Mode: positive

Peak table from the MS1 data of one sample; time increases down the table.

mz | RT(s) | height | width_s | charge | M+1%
159.100 | 249 | 2.7e1 | 3 | - | -
1066.133 | 249 | 1.5e1 | 4 | - | -
598.189 | 249 | 1.0e1 | 3 | - | -
112.009 | 250 | 9.9e0 | 5 | - | -
664.070 | 250 | 4.5e1 | 3 | - | -
1183.193 | 250 | 4.5e1 | 2 | - | -
597.156 | 250 | 3.7e1 | 2 | - | -
665.060 | 250 | 2.5e1 | 5 | - | -
158.004 | 250 | 1.8e1 | 5 | - | -
592.105 | 251 | 3.3e1 | 4 | - | -
618.560 | 251 | 2.0e1 | 4 | - | -
581.139 | 252 | 1.6e1 | 6 | - | -
452.058 | 252 | 8.7e0 | 3 | - | -
128.953 | 253 | 4.0e1 | 6 | - | -
186.954 | 253 | 3.4e1 | 4 | - | -
112.956 | 253 | 1.4e1 | 6 | - | -
114.971 | 256 | 1.8e1 | 5 | - | -
112.015 | 256 | 1.3e1 | 7 | - | -
1211.297 | 258 | 5.8e1 | 2 | - | -
690.081 | 258 | 1.6e1 | 3 | - | -
158.000 | 259 | 1.8e1 | 7 | - | -
141.959 | 260 | 3.2e1 | 12 | - | -
577.148 | 260 | 2.3e1 | 3 | - | -
787.222 | 260 | 2.0e1 | 5 | - | -
145.929 | 261 | 1.9e1 | 4 | - | -
171.989 | 261 | 9.2e0 | 5 | - | -
100.504 | 261 | 8.1e0 | 5 | - | -
130.965 | 261 | 4.9e1 | 21 | - | -
111.977 | 261 | 1.6e1 | 3 | - | -
110.015 | 262 | 1.1e1 | 8 | - | -
186.957 | 262 | 4.5e1 | 5 | - | -
111.017 | 262 | 3.1e1 | 19 | - | -
112.953 | 262 | 8.4e0 | 5 | - | -
395.088 | 263 | 5.4e1 | 2 | - | -
426.023 | 263 | 3.7e1 | 3 | - | -
355.098 | 263 | 2.8e1 | 4 | - | -
159.961 | 264 | 8.3e0 | 5 | - | -
1873.485 | 265 | 6.8e1 | 3 | 1 | 99
663.125 | 265 | 3.6e1 | 4 | - | -
1412.357 | 265 | 2.5e1 | 3 | - | -
768.068 | 265 | 1.8e1 | 4 | - | -
682.099 | 265 | 1.8e1 | 3 | - | -
841.114 | 266 | 1.6e1 | 4 | - | -
1464.268 | 266 | 1.5e1 | 3 | - | -
990.670 | 266 | 3.3e1 | 3 | - | -
1927.415 | 266 | 3.3e1 | 3 | 1 | 129
1307.233 | 266 | 2.1e1 | 3 | - | -
682.089 | 266 | 1.7e1 | 3 | - | -
373.238 | 266 | 1.6e1 | 4 | - | -
235.178 | 267 | 1.6e1 | 5 | - | -
560.059 | 267 | 1.0e1 | 3 | - | -
110.011 | 267 | 9.1e0 | 4 | - | -
496.200 | 270 | 3.0e1 | 3 | - | -
483.235 | 270 | 5.3e1 | 2 | - | -
737.062 | 270 | 2.5e1 | 4 | - | -
593.140 | 270 | 2.0e1 | 5 | - | -
110.015 | 270 | 1.5e1 | 5 | - | -
158.001 | 271 | 1.7e1 | 5 | - | -
111.983 | 271 | 1.6e1 | 4 | - | -
156.968 | 271 | 1.1e1 | 7 | - | -
112.956 | 272 | 1.8e1 | 6 | - | -
566.156 | 272 | 1.1e1 | 4 | - | -
715.117 | 272 | 3.4e1 | 4 | - | -
141.956 | 273 | 3.5e1 | 10 | - | -
115.964 | 273 | 1.3e1 | 9 | - | -
609.177 | 276 | 6.5e1 | 6 | - | -
580.172 | 276 | 3.2e1 | 7 | - | -
145.927 | 276 | 1.1e1 | 4 | - | -
785.172 | 276 | 1.3e1 | 3 | - | -
154.983 | 276 | 1.0e1 | 5 | - | -
578.172 | 276 | 8.8e0 | 3 | - | -
819.181 | 277 | 2.7e1 | 3 | - | -
111.018 | 277 | 3.4e1 | 17 | - | -
102.015 | 277 | 8.1e0 | 5 | - | -
378.087 | 278 | 1.6e1 | 3 | - | -
163.130 | 278 | 1.9e1 | 2 | - | -
193.081 | 279 | 1.6e1 | 3 | - | -
233.076 | 279 | 1.5e1 | 4 | - | -
520.196 | 280 | 4.6e1 | 3 | - | -
341.134 | 280 | 3.3e1 | 3 | - | -
102.009 | 280 | 1.0e1 | 6 | - | -
147.043 | 281 | 5.4e1 | 3 | - | -
115.963 | 282 | 1.5e1 | 6 | - | -
110.016 | 282 | 1.2e1 | 8 | - | -
577.143 | 283 | 2.8e1 | 7 | - | -
448.097 | 284 | 4.6e1 | 6 | - | -
100.508 | 285 | 1.6e1 | 7 | - | -
171.992 | 285 | 9.1e0 | 4 | - | -
130.965 | 286 | 5.3e1 | 27 | - | -
145.928 | 286 | 1.7e1 | 4 | - | -
480.121 | 286 | 6.6e1 | 3 | - | -
115.966 | 286 | 1.4e1 | 5 | - | -
112.016 | 287 | 2.2e1 | 5 | - | -
595.162 | 287 | 3.5e1 | 8 | - | -
111.982 | 288 | 1.8e1 | 6 | - | -
113.961 | 288 | 4.8e1 | 10 | - | -
169.971 | 288 | 1.2e1 | 3 | - | -
114.970 | 289 | 1.5e1 | 10 | - | -
186.957 | 289 | 4.2e1 | 13 | - | -
596.165 | 289 | 1.2e1 | 6 | - | -
130.007 | 289 | 1.1e1 | 5 | - | -
110.017 | 289 | 1.1e1 | 11 | - | -
112.012 | 290 | 1.6e1 | 3 | - | -
679.090 | 291 | 3.6e1 | 3 | - | -
854.630 | 291 | 2.8e1 | 3 | - | -
1657.337 | 291 | 2.7e1 | 4 | - | -
1316.230 | 291 | 1.5e1 | 4 | - | -
800.185 | 292 | 6.0e1 | 5 | - | -
1601.437 | 292 | 4.6e1 | 2 | - | -
428.569 | 292 | 2.9e1 | 4 | - | -
802.504 | 292 | 2.5e1 | 3 | - | -
816.190 | 292 | 2.4e1 | 4 | - | -
1624.349 | 292 | 3.3e1 | 3 | - | -
209.151 | 292 | 1.8e1 | 3 | - | -
859.138 | 292 | 1.5e1 | 4 | - | -
812.650 | 293 | 3.1e1 | 4 | - | -
827.126 | 293 | 2.6e1 | 5 | - | -
1595.302 | 293 | 2.5e1 | 4 | - | -
798.141 | 293 | 1.8e1 | 3 | - | -
794.176 | 294 | 4.1e1 | 3 | - | -
648.070 | 294 | 3.0e1 | 4 | - | -
385.124 | 295 | 6.3e1 | 4 | - | -
347.069 | 295 | 5.0e1 | 3 | - | -
111.016 | 295 | 4.5e1 | 14 | - | -
625.168 | 295 | 3.2e1 | 4 | - | -
117.933 | 295 | 1.1e1 | 7 | - | -
128.950 | 297 | 6.5e1 | 29 | 1 | 9
130.964 | 297 | 5.6e1 | 9 | - | -
141.955 | 297 | 3.1e1 | 4 | - | -
625.172 | 297 | 2.5e1 | 4 | - | -
145.931 | 298 | 2.5e1 | 7 | - | -
182.186 | 299 | 3.6e1 | 4 | - | -
624.278 | 299 | 1.9e1 | 4 | - | -
111.982 | 301 | 1.5e1 | 6 | - | -
578.136 | 301 | 1.4e1 | 4 | - | -
596.155 | 301 | 1.2e1 | 6 | - | -
510.226 | 302 | 4.4e1 | 4 | - | -
186.955 | 302 | 4.3e1 | 13 | - | -
671.187 | 302 | 4.2e1 | 3 | 1 | 36
159.958 | 302 | 1.8e1 | 10 | - | -
207.098 | 302 | 2.0e1 | 3 | - | -
115.962 | 302 | 1.8e1 | 8 | - | -
197.113 | 302 | 8.1e0 | 3 | - | -
186.958 | 303 | 3.7e1 | 5 | - | -
331.081 | 303 | 2.1e1 | 3 | - | -
493.129 | 303 | 2.0e1 | 3 | - | -
171.995 | 303 | 1.1e1 | 3 | - | -
569.303 | 303 | 2.3e1 | 5 | - | -
569.812 | 303 | 2.0e1 | 3 | - | -
114.969 | 303 | 1.8e1 | 6 | - | -
112.014 | 303 | 1.7e1 | 8 | - | -
128.950 | 304 | 5.0e1 | 2 | - | -
149.948 | 304 | 8.1e0 | 6 | - | -
141.957 | 305 | 3.2e1 | 7 | - | -
131.083 | 305 | 1.1e1 | 3 | - | -
117.931 | 306 | 9.1e0 | 7 | - | -
741.196 | 308 | 4.4e1 | 4 | - | -
169.980 | 308 | 9.1e0 | 2 | - | -
130.966 | 308 | 5.5e1 | 7 | - | -
569.181 | 309 | 4.6e1 | 5 | - | -
159.964 | 309 | 1.1e1 | 5 | - | -
186.951 | 309 | 4.0e1 | 2 | - | -
639.184 | 311 | 5.8e1 | 2 | - | -
114.970 | 312 | 1.6e1 | 6 | - | -
156.968 | 312 | 1.2e1 | 3 | - | -
607.188 | 312 | 9.9e0 | 4 | - | -
112.013 | 312 | 2.1e1 | 7 | - | -
182.969 | 313 | 8.1e0 | 4 | - | -
186.955 | 314 | 4.2e1 | 4 | - | -
100.508 | 315 | 1.0e1 | 5 | - | -
375.052 | 315 | 9.1e0 | 2 | - | -
875.192 | 316 | 1.2e1 | 4 | - | -
158.002 | 317 | 1.6e1 | 5 | - | -
593.049 | 318 | 2.6e1 | 4 | - | -
587.079 | 318 | 1.7e1 | 5 | - | -
1007.238 | 319 | 5.3e1 | 3 | - | -
495.839 | 319 | 2.5e1 | 3 | - | -
494.321 | 319 | 2.0e1 | 4 | - | -
989.257 | 319 | 1.8e1 | 3 | - | -
1009.181 | 319 | 3.3e1 | 3 | - | -
426.022 | 319 | 1.0e1 | 5 | - | -
112.955 | 320 | 1.3e1 | 3 | - | -
523.229 | 320 | 1.0e1 | 4 | - | -
115.963 | 320 | 1.8e1 | 5 | - | -
139.991 | 320 | 9.1e0 | 6 | - | -
133.098 | 322 | 6.0e1 | 3 | - | -
114.972 | 322 | 1.7e1 | 2 | - | -
195.138 | 322 | 1.2e1 | 2 | - | -
191.143 | 322 | 6.2e1 | 3 | - | -
169.972 | 322 | 1.3e1 | 3 | - | -
158.003 | 324 | 1.4e1 | 3 | - | -
154.989 | 324 | 1.0e1 | 5 | - | -
520.221 | 325 | 3.0e1 | 6 | - | -
141.955 | 326 | 3.5e1 | 12 | - | -
684.190 | 326 | 1.2e1 | 3 | - | -
141.957 | 327 | 3.6e1 | 18 | - | -
113.963 | 327 | 6.2e1 | 55 | - | -
659.194 | 328 | 6.8e1 | 5 | - | -
171.989 | 328 | 1.4e1 | 5 | - | -
521.229 | 328 | 1.1e1 | 3 | - | -
117.933 | 328 | 1.1e1 | 3 | - | -
660.189 | 328 | 3.2e1 | 2 | - | -
128.950 | 329 | 6.4e1 | 42 | - | -
145.928 | 329 | 2.0e1 | 3 | - | -
100.506 | 329 | 1.3e1 | 6 | - | -
156.962 | 330 | 1.0e1 | 4 | - | -
117.959 | 330 | 1.0e1 | 7 | - | -
110.016 | 331 | 1.7e1 | 13 | - | -
100.509 | 331 | 1.3e1 | 4 | - | -
834.209 | 331 | 1.1e1 | 2 | - | -
771.218 | 332 | 4.7e1 | 5 | - | -
963.277 | 332 | 1.1e1 | 3 | - | -
759.191 | 332 | 5.6e1 | 3 | - | -
714.194 | 332 | 5.4e1 | 4 | - | -
111.981 | 332 | 2.3e1 | 11 | - | -
711.186 | 333 | 2.6e1 | 4 | - | -
737.208 | 333 | 9.6e0 | 3 | - | -
117.936 | 333 | 9.1e0 | 4 | - | -
114.970 | 334 | 1.8e1 | 4 | - | -
672.174 | 334 | 8.2e0 | 3 | - | -
145.927 | 335 | 1.6e1 | 4 | - | -
112.951 | 335 | 1.3e1 | 6 | - | -
126.956 | 335 | 8.1e0 | 5 | - | -
157.999 | 336 | 1.6e1 | 5 | - | -
110.016 | 337 | 1.8e1 | 3 | - | -
169.975 | 337 | 2.1e1 | 7 | - | -
158.005 | 337 | 1.2e1 | 6 | - | -
130.962 | 338 | 5.2e1 | 4 | - | -
143.955 | 338 | 1.2e1 | 3 | - | -
111.981 | 339 | 2.0e1 | 14 | - | -
100.506 | 339 | 1.6e1 | 11 | - | -
110.012 | 339 | 1.1e1 | 3 | - | -
159.963 | 340 | 1.3e1 | 5 | - | -
113.962 | 340 | 6.0e1 | 15 | - | -
142.967 | 340 | 9.1e0 | 3 | - | -
141.956 | 341 | 3.7e1 | 9 | - | -
145.925 | 341 | 2.0e1 | 2 | - | -
149.950 | 341 | 9.1e0 | 8 | - | -
115.963 | 342 | 1.7e1 | 12 | - | -
110.016 | 342 | 1.3e1 | 5 | - | -
788.105 | 343 | 1.5e1 | 4 | - | -
110.013 | 344 | 1.7e1 | 3 | - | -
143.959 | 344 | 1.2e1 | 5 | - | -
772.209 | 346 | 3.5e1 | 4 | - | -
158.004 | 346 | 1.6e1 | 4 | - | -
100.503 | 346 | 1.4e1 | 8 | - | -
159.968 | 347 | 1.0e1 | 5 | - | -
115.963 | 349 | 2.1e1 | 5 | - | -
112.955 | 349 | 1.7e1 | 5 | - | -
331.212 | 349 | 9.1e0 | 4 | - | -
579.130 | 349 | 3.4e1 | 3 | - | -
110.018 | 350 | 1.9e1 | 4 | - | -
141.958 | 351 | 5.2e1 | 32 | - | -
113.962 | 352 | 6.7e1 | 43 | - | -
110.014 | 352 | 1.5e1 | 4 | - | -
114.971 | 352 | 1.0e1 | 8 | - | -
158.000 | 354 | 1.6e1 | 4 | - | -
143.958 | 354 | 1.0e1 | 4 | - | -
139.033 | 354 | 2.4e1 | 4 | - | -
184.976 | 354 | 1.0e1 | 5 | - | -
111.517 | 354 | 1.0e1 | 16 | - | -
236.937 | 354 | 9.1e0 | 3 | - | -
278.976 | 354 | 9.1e0 | 3 | - | -
789.297 | 355 | 1.1e1 | 3 | - | -
100.507 | 355 | 1.4e1 | 8 | - | -
115.961 | 357 | 1.5e1 | 5 | - | -
258.884 | 357 | 9.2e0 | 3 | - | -
169.977 | 358 | 1.3e1 | 6 | - | -
687.176 | 359 | 2.3e1 | 3 | - | -
157.998 | 360 | 1.6e1 | 5 | - | -
169.975 | 360 | 2.5e1 | 9 | - | -
112.958 | 360 | 1.6e1 | 7 | - | -
154.980 | 361 | 1.2e1 | 2 | - | -
156.967 | 361 | 1.0e1 | 3 | - | -
112.015 | 362 | 2.8e1 | 7 | - | -
114.970 | 363 | 1.4e1 | 14 | - | -
236.937 | 364 | 1.1e1 | 3 | - | -
659.192 | 365 | 3.5e1 | 4 | - | -
115.962 | 365 | 1.5e1 | 5 | - | -
159.957 | 365 | 1.4e1 | 8 | - | -
112.953 | 365 | 1.2e1 | 4 | - | -
660.162 | 365 | 1.1e1 | 4 | - | -
158.003 | 366 | 1.7e1 | 7 | - | -
111.982 | 367 | 2.4e1 | 17 | - | -
130.003 | 367 | 8.5e0 | 6 | - | -
186.954 | 368 | 5.1e1 | 30 | - | -
689.207 | 369 | 4.8e1 | 7 | - | -
156.963 | 369 | 1.3e1 | 3 | - | -
169.975 | 369 | 1.5e1 | 9 | - | -
159.963 | 370 | 1.7e1 | 6 | - | -
110.015 | 370 | 1.6e1 | 25 | - | -
130.965 | 372 | 6.6e1 | 76 | - | -
100.505 | 372 | 1.6e1 | 6 | - | -
139.982 | 372 | 1.5e1 | 4 | - | -
171.990 | 372 | 1.4e1 | 4 | - | -
171.147 | 373 | 8.1e0 | 5 | - | -
115.075 | 374 | 9.1e0 | 4 | - | -
112.956 | 375 | 2.0e1 | 20 | - | -
114.967 | 376 | 1.6e1 | 7 | - | -
139.986 | 376 | 1.5e1 | 5 | - | -
111.983 | 377 | 2.9e1 | 10 | - | -
143.953 | 377 | 9.1e0 | 4 | - | -
154.990 | 377 | 1.4e1 | 8 | - | -
689.200 | 378 | 3.0e1 | 3 | - | -
143.957 | 379 | 1.5e1 | 11 | - | -
715.273 | 380 | 1.2e1 | 4 | - | -
303.878 | 380 | 9.1e0 | 3 | - | -
158.001 | 380 | 1.9e1 | 8 | - | -
156.964 | 381 | 1.4e1 | 7 | - | -
112.011 | 381 | 2.3e1 | 6 | - | -
457.114 | 382 | 1.4e1 | 4 | - | -
111.515 | 382 | 1.0e1 | 14 | - | -
478.151 | 383 | 2.1e1 | 3 | - | -
143.956 | 383 | 1.2e1 | 5 | - | -
110.015 | 383 | 1.8e1 | 8 | - | -
100.508 | 384 | 1.8e1 | 12 | - | -
158.006 | 385 | 1.6e1 | 5 | - | -
154.986 | 386 | 1.3e1 | 5 | - | -
157.996 | 386 | 1.6e1 | 9 | - | -
171.988 | 386 | 1.5e1 | 5 | - | -
182.961 | 388 | 8.1e0 | 5 | - | -
111.978 | 389 | 2.0e1 | 8 | - | -
169.979 | 390 | 1.7e1 | 8 | - | -
139.983 | 390 | 1.5e1 | 6 | - | -
159.961 | 390 | 1.4e1 | 6 | - | -
303.886 | 390 | 9.1e0 | 3 | - | -
128.951 | 390 | 6.8e1 | 27 | - | -
110.018 | 390 | 1.9e1 | 8 | - | -
143.957 | 390 | 1.3e1 | 3 | - | -
141.959 | 391 | 4.3e1 | 11 | - | -
100.509 | 391 | 1.5e1 | 3 | - | -
111.519 | 392 | 1.0e1 | 6 | - | -
115.959 | 393 | 1.7e1 | 6 | - | -
156.965 | 393 | 1.5e1 | 8 | - | -
154.976 | 394 | 1.4e1 | 3 | - | -
114.968 | 394 | 1.2e1 | 5 | - | -
112.013 | 395 | 4.6e1 | 21 | - | -
171.995 | 395 | 1.4e1 | 4 | - | -
159.963 | 395 | 1.0e1 | 3 | - | -
115.963 | 397 | 1.8e1 | 5 | - | -
241.878 | 397 | 1.6e1 | 6 | - | -
169.978 | 397 | 1.5e1 | 4 | - | -
128.949 | 398 | 6.4e1 | 6 | - | -
112.955 | 400 | 1.7e1 | 7 | - | -
139.980 | 401 | 1.5e1 | 4 | - | -
117.958 | 402 | 9.9e0 | 6 | - | -
169.974 | 403 | 1.7e1 | 4 | - | -
171.995 | 403 | 2.2e1 | 5 | - | -
241.887 | 403 | 1.6e1 | 4 | - | -
114.969 | 403 | 1.2e1 | 8 | - | -
149.950 | 406 | 1.2e1 | 8 | - | -
187.957 | 406 | 8.1e0 | 3 | - | -
186.957 | 407 | 5.3e1 | 7 | - | -
169.969 | 407 | 1.5e1 | 4 | - | -
129.998 | 408 | 8.3e0 | 5 | - | -
110.016 | 409 | 2.5e1 | 19 | - | -
159.961 | 410 | 1.6e1 | 5 | - | -
258.880 | 411 | 1.3e1 | 7 | - | -
184.987 | 411 | 9.1e0 | 5 | - | -
100.508 | 413 | 1.7e1 | 6 | - | -
169.973 | 413 | 1.5e1 | 4 | - | -
154.986 | 414 | 1.8e1 | 5 | - | -
126.959 | 414 | 1.1e1 | 7 | - | -
140.995 | 414 | 9.9e0 | 4 | - | -
186.954 | 414 | 4.9e1 | 7 | - | -
100.506 | 414 | 2.2e1 | 5 | - | -
139.991 | 415 | 1.6e1 | 6 | - | -
169.975 | 415 | 1.5e1 | 4 | - | -
285.164 | 418 | 2.5e1 | 2 | - | -
241.881 | 419 | 2.0e1 | 5 | - | -
171.985 | 419 | 1.6e1 | 3 | - | -
599.297 | 420 | 2.5e1 | 4 | - | -
111.520 | 420 | 1.0e1 | 5 | - | -
498.147 | 422 | 1.5e1 | 3 | - | -
156.959 | 422 | 1.1e1 | 7 | - | -
141.959 | 423 | 5.3e1 | 11 | - | -
112.959 | 423 | 1.9e1 | 8 | - | -
186.955 | 424 | 5.7e1 | 33 | - | -
100.506 | 424 | 1.4e1 | 8 | - | -
139.986 | 425 | 1.6e1 | 5 | - | -
154.979 | 425 | 9.1e0 | 4 | - | -
241.887 | 426 | 1.9e1 | 4 | - | -
528.155 | 427 | 5.4e1 | 3 | - | -
111.519 | 427 | 1.2e1 | 9 | - | -
111.982 | 429 | 2.4e1 | 7 | - | -
241.878 | 429 | 1.8e1 | 3 | - | -
383.142 | 429 | 5.0e1 | 4 | - | -
374.280 | 429 | 1.9e1 | 3 | - | -
266.061 | 430 | 6.5e1 | 4 | - | -
385.150 | 430 | 4.9e1 | 4 | - | -
235.166 | 430 | 1.3e1 | 5 | - | -
135.110 | 430 | 8.6e0 | 3 | - | -
307.081 | 430 | 3.5e1 | 5 | - | -
149.129 | 430 | 3.4e1 | 3 | - | -
159.118 | 430 | 1.9e1 | 3 | - | -
177.126 | 430 | 1.7e1 | 5 | - | -
362.123 | 430 | 1.1e1 | 3 | - | -
159.967 | 432 | 1.7e1 | 3 | - | -
140.982 | 432 | 8.6e0 | 6 | - | -
100.505 | 433 | 2.0e1 | 14 | - | -
